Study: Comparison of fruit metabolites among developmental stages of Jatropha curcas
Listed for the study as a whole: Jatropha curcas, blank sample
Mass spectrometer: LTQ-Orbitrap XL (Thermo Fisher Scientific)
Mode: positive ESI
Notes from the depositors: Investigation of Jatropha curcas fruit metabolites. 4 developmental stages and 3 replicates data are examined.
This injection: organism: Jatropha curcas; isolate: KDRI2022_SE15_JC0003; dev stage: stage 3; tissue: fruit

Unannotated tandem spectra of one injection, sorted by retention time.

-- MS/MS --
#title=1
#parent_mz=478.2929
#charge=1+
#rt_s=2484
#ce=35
(460.1348, 999) (337.2879, 876) (263.2313, 56) (417.1261, 37)
(245.2901, 27)

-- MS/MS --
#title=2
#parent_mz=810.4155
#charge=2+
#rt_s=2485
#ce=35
(736.5551, 999) (680.0515, 510) (737.5440, 209) (1164.5022, 199)
(1165.4824, 138) (722.6485, 129) (801.7183, 124) (666.0992, 124)
(681.0563, 111) (787.9178, 108) (788.7398, 82) (1221.4324, 80)
(1065.4346, 77) (1222.5647, 53) (793.1539, 51) (1166.4841, 46)
(994.3502, 46) (1066.4524, 45)

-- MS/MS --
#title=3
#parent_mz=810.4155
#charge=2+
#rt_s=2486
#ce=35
(736.5670, 999) (801.8720, 326) (680.5547, 307) (679.8078, 244)
(737.5533, 216) (1164.4717, 183) (1165.4414, 139) (722.5971, 128)
(666.1316, 121) (788.5029, 97) (787.8270, 96) (1221.4685, 73)
(1065.4712, 72) (1222.5015, 48) (994.3442, 45) (723.5400, 44)
(1066.4872, 42) (794.2373, 41)

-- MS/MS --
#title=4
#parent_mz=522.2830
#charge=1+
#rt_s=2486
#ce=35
(337.1937, 999) (504.0578, 108)

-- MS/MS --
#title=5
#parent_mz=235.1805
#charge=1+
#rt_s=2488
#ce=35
(86.0669, 999) (87.0604, 61)

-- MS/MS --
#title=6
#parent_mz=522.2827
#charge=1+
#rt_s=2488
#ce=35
(337.2778, 999) (504.0564, 108) (338.3474, 46)

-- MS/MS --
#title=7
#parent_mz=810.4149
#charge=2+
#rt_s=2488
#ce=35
(737.0577, 999) (680.4897, 619) (802.2498, 602) (736.3770, 295)
(1165.4639, 238) (788.4296, 223) (666.6152, 188) (1164.4446, 164)
(679.8234, 148) (723.1379, 131) (1222.5970, 108) (1066.3887, 78)
(1221.4893, 71) (1065.3658, 70) (1166.5294, 63) (801.5307, 60)
(995.5212, 59) (803.0411, 56)

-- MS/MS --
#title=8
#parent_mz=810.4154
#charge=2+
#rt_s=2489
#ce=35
(736.5904, 999) (679.8953, 286) (680.5356, 246) (1164.4495, 177)
(737.5585, 152) (788.0788, 130) (722.6351, 126) (1165.5203, 125)
(801.7479, 124) (666.1010, 121) (1065.4324, 77) (1221.4397, 75)
(1222.4895, 59) (793.2482, 49) (727.6878, 48) (1166.4653, 45)
(789.0826, 43) (994.3359, 41)

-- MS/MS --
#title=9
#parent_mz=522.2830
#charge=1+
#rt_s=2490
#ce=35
(337.2332, 999) (504.0490, 109) (338.3781, 50)

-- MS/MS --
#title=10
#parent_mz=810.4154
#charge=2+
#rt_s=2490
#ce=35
(736.7424, 999) (680.1579, 618) (802.3157, 590) (737.4667, 327)
(1165.5067, 228) (788.5257, 184) (681.1129, 149) (722.8315, 140)
(666.5524, 133) (1164.3894, 118) (1222.5227, 102) (1066.4607, 79)
(1166.5363, 69) (1065.4561, 66) (1221.5410, 65) (665.9363, 55)
(728.2035, 46) (794.0798, 45)

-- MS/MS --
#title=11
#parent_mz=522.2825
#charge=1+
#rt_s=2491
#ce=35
(337.2510, 999) (504.0759, 108) (338.3453, 24)

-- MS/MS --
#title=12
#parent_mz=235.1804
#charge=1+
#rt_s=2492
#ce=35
(86.0445, 999) (87.0350, 59)
